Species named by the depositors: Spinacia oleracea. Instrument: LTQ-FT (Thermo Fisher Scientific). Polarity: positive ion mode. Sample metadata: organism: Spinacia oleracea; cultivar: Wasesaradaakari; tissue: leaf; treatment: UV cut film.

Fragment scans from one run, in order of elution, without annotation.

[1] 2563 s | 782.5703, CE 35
ProductMz: 250.971, 365.004, 478.381, 482.450, 496.432, 498.038, 524.361, 526.316, 544.005, 583.468, 590.374, 597.351, 598.466, 613.395, 668.485, 683.543, 698.820, 702.475, 707.926, 708.804, 722.372, 723.432, 724.239, 736.095, 764.226, 765.730
I: 5, 8, 25, 9, 48, 5, 7, 100, 17, 13, 8, 8, 8, 4, 10, 4, 11, 5, 40, 11, 48, 28, 21, 12, 13, 4

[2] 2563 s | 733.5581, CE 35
ProductMz: 363.397, 408.215, 445.721, 468.241, 469.345, 476.524, 477.212, 478.184, 479.291, 494.429, 495.247, 497.362, 504.407, 505.694, 521.226, 522.470, 549.572, 592.650, 607.303, 619.620, 641.372, 658.631, 694.732, 714.297
I: 54, 21, 8, 17, 18, 68, 35, 19, 100, 19, 33, 55, 54, 11, 41, 63, 28, 12, 9, 8, 11, 23, 13, 9

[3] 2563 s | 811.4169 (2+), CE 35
ProductMz: 308.153, 456.138, 666.091, 667.068, 679.817, 680.489, 681.427, 722.272, 722.969, 727.748, 728.503, 736.257, 736.917, 737.788, 780.397, 788.130, 789.077, 793.489, 994.374, 995.446, 1065.363, 1066.362, 1164.493, 1165.474, 1166.488, 1221.488, 1222.486, 1223.463
I: 4, 3, 42, 6, 55, 59, 5, 13, 17, 8, 6, 77, 100, 4, 4, 31, 5, 14, 7, 5, 11, 11, 28, 25, 7, 12, 14, 5

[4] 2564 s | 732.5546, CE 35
ProductMz: 226.124, 309.185, 393.439, 445.523, 450.124, 468.309, 476.445, 478.498, 496.388, 504.313, 547.853, 549.332, 573.211, 590.210, 591.510, 607.220, 658.995, 715.118
I: 15, 6, 20, 34, 26, 6, 49, 35, 100, 19, 31, 10, 12, 33, 49, 8, 28, 9

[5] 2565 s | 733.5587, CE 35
ProductMz: 422.130, 451.291, 477.284, 478.463, 479.327, 495.286, 496.524, 497.409, 504.392, 523.244, 550.238, 621.308, 658.274, 662.566, 665.436, 699.348
I: 12, 10, 85, 15, 50, 11, 100, 59, 52, 10, 21, 24, 7, 65, 23, 30

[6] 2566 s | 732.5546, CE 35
ProductMz: 292.897, 324.340, 361.039, 410.211, 476.528, 478.262, 496.367, 504.153, 549.552, 590.487, 608.013, 626.373, 698.822, 714.415
I: 15, 6, 6, 14, 100, 42, 73, 26, 48, 57, 16, 23, 19, 25

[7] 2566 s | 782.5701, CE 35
ProductMz: 313.384, 333.336, 422.035, 464.413, 468.173, 478.277, 491.448, 496.131, 496.761, 498.479, 523.965, 526.238, 544.393, 590.123, 596.708, 599.677, 608.651, 641.136, 651.943, 698.389, 709.081, 718.309, 722.685, 723.373, 729.286, 733.381, 751.780, 764.697
I: 11, 6, 5, 4, 14, 48, 9, 66, 5, 19, 7, 100, 14, 6, 5, 11, 16, 20, 7, 12, 7, 8, 28, 31, 4, 10, 20, 29

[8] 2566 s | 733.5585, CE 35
ProductMz: 360.408, 391.355, 392.427, 450.195, 451.323, 476.383, 477.401, 478.333, 479.304, 495.254, 496.300, 497.333, 504.469, 505.384, 550.396, 581.033, 592.576, 683.195, 715.341
I: 25, 32, 13, 27, 20, 50, 84, 43, 37, 18, 74, 100, 29, 10, 13, 52, 35, 30, 73

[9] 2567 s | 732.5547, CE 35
ProductMz: 450.392, 467.892, 468.493, 476.171, 478.207, 494.459, 496.374, 504.511, 523.382, 549.628, 579.405, 590.439, 591.469, 607.744, 611.358, 699.069
I: 33, 35, 27, 91, 58, 9, 100, 10, 6, 29, 11, 16, 18, 6, 9, 6

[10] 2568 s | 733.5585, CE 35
ProductMz: 252.259, 450.540, 451.550, 468.075, 476.122, 477.674, 479.387, 496.039, 497.513, 549.719, 630.465
I: 20, 20, 100, 32, 91, 64, 98, 14, 24, 23, 46

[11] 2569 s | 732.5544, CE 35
ProductMz: 372.299, 422.270, 450.378, 468.301, 476.457, 478.389, 494.503, 496.297, 504.459, 549.394, 589.440, 606.532, 659.590, 714.318
I: 11, 9, 9, 8, 91, 34, 18, 41, 100, 22, 14, 18, 14, 12

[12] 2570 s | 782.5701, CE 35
ProductMz: 327.332, 368.376, 397.105, 425.245, 439.406, 478.441, 480.206, 483.079, 496.461, 524.544, 526.394, 541.191, 544.102, 584.492, 597.293, 599.517, 617.390, 619.772, 640.183, 651.237, 675.407, 698.422, 707.765, 722.741, 738.578, 743.833, 763.740, 764.434
I: 4, 4, 4, 6, 8, 53, 4, 4, 40, 14, 100, 8, 20, 7, 12, 6, 8, 5, 9, 12, 12, 5, 16, 21, 5, 6, 8, 11

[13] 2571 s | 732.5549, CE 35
ProductMz: 417.437, 446.741, 476.340, 478.193, 496.356, 500.460, 504.590, 549.036, 549.712, 569.555, 589.843, 590.721, 591.415, 603.851, 647.767, 675.479, 713.180
I: 13, 10, 100, 39, 78, 10, 19, 28, 21, 5, 33, 18, 81, 24, 7, 17, 22

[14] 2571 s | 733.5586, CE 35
ProductMz: 213.272, 444.941, 451.034, 451.656, 468.473, 476.504, 477.693, 478.410, 479.401, 495.183, 496.442, 497.439, 504.127, 505.439, 523.044, 523.647, 549.421, 550.116, 576.690, 630.041, 679.578, 714.993, 715.996
I: 7, 9, 38, 21, 6, 79, 89, 67, 100, 13, 45, 19, 48, 33, 19, 10, 20, 9, 9, 23, 26, 22, 33

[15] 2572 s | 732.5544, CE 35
ProductMz: 321.802, 351.396, 450.451, 468.389, 476.397, 478.351, 495.873, 496.577, 504.565, 513.321, 522.383, 549.421, 589.705, 590.394, 591.467, 602.286, 710.265, 713.847
I: 9, 5, 3, 8, 78, 100, 16, 8, 24, 5, 10, 13, 4, 13, 16, 5, 10, 7

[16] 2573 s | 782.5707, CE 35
ProductMz: 235.090, 283.186, 435.671, 478.393, 481.377, 496.249, 503.281, 526.302, 534.709, 544.322, 553.272, 570.292, 597.134, 598.733, 599.645, 602.268, 638.421, 641.237, 662.282, 684.187, 698.868, 722.366, 723.308, 753.463, 764.419
I: 9, 5, 14, 80, 8, 37, 9, 100, 6, 23, 16, 5, 16, 6, 11, 8, 10, 23, 19, 16, 23, 21, 19, 9, 7

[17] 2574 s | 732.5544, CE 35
ProductMz: 450.537, 468.450, 476.288, 478.224, 494.456, 496.391, 504.426, 522.348, 588.863, 590.173, 591.416
I: 25, 48, 19, 14, 37, 100, 14, 25, 9, 9, 19

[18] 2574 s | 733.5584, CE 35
ProductMz: 365.944, 376.208, 409.501, 450.423, 451.175, 468.708, 476.353, 477.379, 479.468, 495.330, 496.173, 504.490, 505.518, 522.679, 549.511, 550.820, 590.388, 594.373, 699.592, 715.781
I: 13, 15, 41, 39, 25, 30, 16, 100, 72, 14, 50, 25, 39, 33, 22, 36, 13, 9, 13, 26

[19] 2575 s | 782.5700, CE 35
ProductMz: 235.194, 262.242, 360.147, 423.316, 442.491, 478.366, 496.439, 526.382, 573.951, 597.846, 599.460, 626.753, 639.036, 641.396, 684.706, 693.983, 711.290, 722.339, 723.339, 746.195
I: 9, 6, 7, 9, 16, 57, 57, 100, 9, 27, 6, 9, 5, 22, 6, 16, 9, 4, 24, 20

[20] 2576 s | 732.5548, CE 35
ProductMz: 251.213, 299.310, 450.248, 476.273, 478.149, 484.091, 487.295, 494.318, 496.279, 504.337, 549.414, 590.344, 591.411, 606.772, 712.980, 714.503
I: 15, 8, 51, 92, 64, 11, 9, 28, 100, 13, 50, 15, 43, 13, 9, 9

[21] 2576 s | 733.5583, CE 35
ProductMz: 427.895, 465.457, 468.372, 469.470, 476.138, 477.579, 478.420, 489.122, 495.347, 496.134, 497.058, 522.640, 524.222, 549.305, 592.596, 604.282, 655.778, 661.570, 674.378, 701.284
I: 5, 30, 17, 15, 18, 48, 22, 17, 24, 100, 70, 25, 8, 10, 44, 10, 6, 12, 21, 14

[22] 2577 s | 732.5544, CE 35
ProductMz: 394.305, 448.147, 450.484, 468.184, 476.429, 478.465, 494.270, 496.315, 504.356, 521.961, 549.371, 591.223, 607.960, 662.750, 669.511, 696.287, 714.001, 714.917
I: 8, 4, 9, 67, 95, 100, 51, 43, 66, 7, 5, 43, 10, 8, 8, 9, 14, 6

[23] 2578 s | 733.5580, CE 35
ProductMz: 237.258, 454.230, 468.374, 469.219, 476.045, 477.403, 478.420, 479.361, 494.458, 495.403, 496.405, 497.375, 504.237, 507.414, 523.257, 550.393, 553.997, 582.314, 588.184, 654.915
I: 9, 19, 85, 17, 13, 100, 42, 29, 42, 31, 55, 62, 43, 71, 20, 8, 13, 34, 63, 31

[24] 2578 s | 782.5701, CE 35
ProductMz: 284.218, 313.161, 396.988, 447.391, 456.348, 470.349, 478.532, 496.481, 498.603, 516.002, 526.358, 597.000, 598.416, 599.708, 607.174, 637.322, 640.426, 651.900, 694.551, 698.496, 706.722, 708.295, 722.516, 723.428, 727.618, 736.210
I: 15, 18, 4, 11, 8, 4, 12, 11, 6, 4, 100, 12, 3, 18, 6, 34, 6, 25, 13, 22, 5, 15, 31, 14, 14, 7

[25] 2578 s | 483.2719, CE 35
ProductMz: 184.038, 185.021, 271.875, 282.930, 311.322, 455.007, 464.261, 465.350, 475.183
I: 100, 3, 3, 2, 2, 3, 85, 41, 4

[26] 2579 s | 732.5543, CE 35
ProductMz: 450.523, 467.994, 476.453, 485.294, 494.339, 496.078, 504.229, 549.395, 553.115, 588.941, 591.624, 606.434, 713.864
I: 29, 16, 100, 11, 22, 64, 57, 32, 21, 17, 49, 32, 18

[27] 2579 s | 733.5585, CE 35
ProductMz: 234.087, 344.345, 468.400, 476.130, 477.758, 479.475, 495.788, 496.528, 505.284, 550.260, 635.389, 702.844, 715.756
I: 39, 11, 28, 59, 48, 25, 22, 100, 14, 19, 25, 38, 18

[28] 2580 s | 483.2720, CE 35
ProductMz: 184.133, 185.232, 201.232, 239.227, 266.270, 308.198, 342.249, 418.983, 446.886, 464.353, 465.410, 466.418
I: 61, 6, 6, 2, 5, 4, 5, 3, 3, 100, 62, 8

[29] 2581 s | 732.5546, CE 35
ProductMz: 415.374, 450.446, 468.425, 473.262, 476.560, 478.537, 496.300, 504.493, 521.018, 549.469, 590.600, 591.497, 592.252, 606.517, 607.633
I: 27, 45, 17, 9, 100, 30, 73, 18, 9, 9, 6, 5, 15, 8, 28

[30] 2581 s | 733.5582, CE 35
ProductMz: 469.524, 476.209, 477.457, 479.432, 494.155, 496.276, 497.247, 504.382, 520.389, 523.107, 550.408, 592.583, 612.187
I: 13, 94, 66, 100, 22, 56, 25, 37, 25, 14, 55, 19, 15

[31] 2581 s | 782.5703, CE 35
ProductMz: 308.204, 364.170, 470.318, 478.204, 478.885, 495.344, 496.512, 498.104, 506.472, 526.372, 531.558, 596.421, 599.574, 640.542, 641.555, 651.301, 652.548, 670.451, 683.637, 722.238, 723.051, 723.696, 739.184
I: 12, 7, 5, 100, 5, 7, 42, 5, 12, 62, 8, 11, 20, 6, 58, 18, 16, 6, 11, 83, 21, 15, 3

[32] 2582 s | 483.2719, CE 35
ProductMz: 184.071, 185.178, 334.246, 340.317, 341.068, 342.398, 343.177, 364.356, 402.005, 452.510, 465.384, 466.101, 467.746
I: 100, 15, 15, 11, 6, 10, 11, 3, 14, 4, 94, 7, 2

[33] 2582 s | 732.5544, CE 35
ProductMz: 309.247, 417.234, 450.148, 450.775, 468.411, 476.293, 478.335, 494.443, 496.306, 504.436, 507.129, 522.307, 549.350, 590.689, 639.933, 675.055
I: 3, 6, 12, 3, 28, 100, 50, 6, 46, 33, 7, 6, 23, 9, 5, 9

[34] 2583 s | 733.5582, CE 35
ProductMz: 394.473, 406.911, 450.392, 468.059, 469.297, 473.999, 476.356, 477.163, 478.262, 479.241, 494.301, 495.719, 497.186, 504.938, 506.915, 522.502, 549.293, 550.800, 592.087, 715.418
I: 11, 8, 4, 7, 36, 17, 100, 64, 46, 30, 6, 44, 57, 19, 20, 14, 14, 6, 7, 19

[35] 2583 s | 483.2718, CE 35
ProductMz: 184.150, 184.797, 310.805, 315.163, 328.194, 335.082, 341.292, 342.415, 357.276, 384.878, 386.825, 392.994, 405.108, 409.178, 446.958, 454.293, 458.176, 464.319, 465.240, 466.127
I: 40, 4, 11, 5, 9, 8, 4, 11, 21, 4, 13, 16, 10, 4, 8, 31, 7, 100, 99, 9

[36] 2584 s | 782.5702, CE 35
ProductMz: 313.239, 355.394, 439.388, 454.200, 478.301, 496.242, 498.443, 506.303, 526.491, 597.141, 598.570, 599.274, 620.362, 623.032, 672.408, 709.030, 711.595, 722.293, 723.265, 765.781
I: 26, 6, 9, 12, 62, 28, 24, 9, 100, 21, 22, 13, 7, 14, 17, 22, 6, 46, 19, 4

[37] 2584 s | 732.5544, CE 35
ProductMz: 394.299, 450.038, 476.452, 478.515, 494.063, 494.779, 496.243, 504.151, 522.286, 530.473, 549.836, 590.937, 591.733, 658.370, 668.151, 713.433
I: 7, 16, 100, 32, 10, 9, 100, 27, 4, 5, 6, 48, 7, 13, 5, 17

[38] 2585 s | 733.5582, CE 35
ProductMz: 391.306, 450.299, 468.344, 476.217, 477.692, 478.466, 479.380, 494.004, 495.897, 496.971, 505.232, 507.295, 518.491, 534.997, 543.134, 550.410, 579.721, 592.587, 597.814, 617.202, 705.300
I: 47, 43, 23, 10, 14, 67, 13, 32, 24, 100, 15, 10, 38, 50, 24, 22, 64, 49, 26, 16, 27

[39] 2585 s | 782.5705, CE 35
ProductMz: 478.416, 492.202, 496.457, 506.106, 506.899, 516.348, 524.505, 526.338, 571.343, 599.178, 640.745, 651.462, 678.153, 683.542, 684.428, 707.639, 722.364, 723.318, 732.638, 745.684, 759.256, 759.925, 763.376, 764.263
I: 22, 5, 66, 9, 8, 3, 15, 100, 4, 17, 9, 57, 13, 9, 6, 15, 38, 5, 4, 4, 13, 8, 19, 7

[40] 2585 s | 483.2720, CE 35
ProductMz: 212.968, 227.203, 257.990, 287.322, 311.255, 340.268, 341.304, 370.337, 386.966, 423.422, 433.249, 464.293, 465.295, 475.070, 479.195
I: 5, 5, 5, 6, 12, 15, 19, 5, 12, 6, 4, 71, 100, 7, 12

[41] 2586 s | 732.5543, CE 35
ProductMz: 313.702, 319.802, 366.103, 417.357, 468.148, 476.304, 478.231, 493.805, 496.083, 496.688, 504.260, 522.312, 549.251, 590.515, 591.480, 621.806
I: 10, 8, 4, 17, 15, 100, 29, 6, 25, 14, 13, 8, 37, 8, 4, 3

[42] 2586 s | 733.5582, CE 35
ProductMz: 450.730, 469.791, 476.512, 477.326, 494.346, 497.290, 505.529, 522.253, 549.468, 550.393, 563.475, 592.364, 611.998, 674.396
I: 34, 66, 100, 18, 32, 28, 88, 30, 20, 88, 26, 48, 20, 65

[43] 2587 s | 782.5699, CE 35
ProductMz: 249.294, 266.288, 313.051, 473.879, 496.308, 498.507, 521.917, 526.289, 556.215, 597.419, 598.558, 599.455, 601.346, 640.130, 641.549, 646.523, 651.451, 695.275, 698.330, 708.379, 722.651, 723.597, 739.447
I: 4, 9, 8, 6, 13, 21, 12, 100, 32, 7, 4, 10, 6, 4, 6, 7, 8, 19, 7, 6, 30, 17, 7

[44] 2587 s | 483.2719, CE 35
ProductMz: 147.071, 155.012, 178.962, 184.154, 239.294, 267.041, 269.068, 285.082, 311.299, 323.713, 339.194, 340.182, 341.294, 342.215, 369.321, 391.404, 424.414, 429.747, 434.928, 436.119, 447.233, 448.127, 450.960, 464.389, 465.205, 466.052, 469.264, 476.119
I: 9, 5, 10, 12, 8, 4, 12, 10, 44, 7, 17, 35, 46, 59, 8, 11, 12, 5, 7, 9, 43, 20, 6, 64, 100, 13, 9, 12

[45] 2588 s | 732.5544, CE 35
ProductMz: 214.231, 295.279, 311.238, 419.444, 450.305, 476.572, 478.333, 494.200, 496.439, 504.363, 522.287, 549.473, 589.453, 590.567, 591.507, 615.654, 657.927, 696.365, 714.391
I: 19, 19, 27, 27, 82, 24, 49, 18, 48, 100, 9, 53, 15, 16, 64, 11, 48, 23, 19

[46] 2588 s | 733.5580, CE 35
ProductMz: 270.061, 449.982, 451.506, 453.280, 476.311, 477.552, 494.386, 496.312, 497.493, 504.420, 507.445, 522.922, 549.713, 550.709, 605.513, 697.391, 701.146, 715.568
I: 26, 13, 34, 14, 92, 100, 19, 48, 62, 27, 10, 8, 8, 22, 12, 12, 35, 24

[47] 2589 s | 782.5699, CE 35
ProductMz: 269.195, 303.298, 478.252, 479.321, 488.335, 496.164, 498.088, 502.687, 506.336, 524.427, 526.336, 528.223, 538.365, 545.445, 597.391, 598.252, 599.441, 641.373, 651.311, 659.430, 683.338, 684.332, 705.490, 710.240, 721.219, 722.462, 723.354, 739.384
I: 35, 10, 72, 16, 18, 97, 11, 29, 16, 43, 41, 10, 33, 53, 17, 17, 29, 100, 70, 19, 14, 29, 10, 10, 10, 89, 26, 15

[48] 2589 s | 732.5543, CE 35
ProductMz: 240.233, 394.419, 405.262, 468.296, 476.343, 478.416, 496.512, 504.445, 522.015, 549.489, 577.408, 587.714, 589.816, 591.400
I: 5, 20, 5, 17, 100, 74, 27, 47, 8, 23, 9, 6, 27, 27

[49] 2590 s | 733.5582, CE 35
ProductMz: 450.686, 451.406, 468.240, 469.567, 476.469, 477.358, 478.517, 495.322, 496.123, 497.251, 504.360, 538.358, 550.318, 592.538, 631.516, 658.322, 698.123, 716.284
I: 28, 18, 24, 32, 100, 84, 34, 12, 15, 48, 61, 36, 40, 14, 22, 23, 32, 23

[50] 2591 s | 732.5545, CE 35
ProductMz: 417.309, 450.341, 468.269, 476.361, 478.486, 494.438, 496.364, 504.212, 522.294, 549.688, 577.269, 589.712, 590.725, 591.585, 604.565, 607.673, 634.553, 650.116, 714.947
I: 6, 18, 9, 51, 25, 6, 100, 22, 10, 3, 4, 7, 3, 16, 11, 6, 6, 7, 5

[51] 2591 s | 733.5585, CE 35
ProductMz: 269.091, 325.095, 341.324, 419.241, 450.138, 468.116, 469.244, 476.325, 477.415, 478.359, 479.337, 494.386, 496.396, 497.286, 504.539, 505.558, 525.693, 549.539, 594.581, 599.344, 602.258, 604.788
I: 8, 3, 9, 6, 27, 31, 7, 38, 21, 21, 45, 22, 100, 43, 12, 3, 13, 23, 10, 6, 6, 9
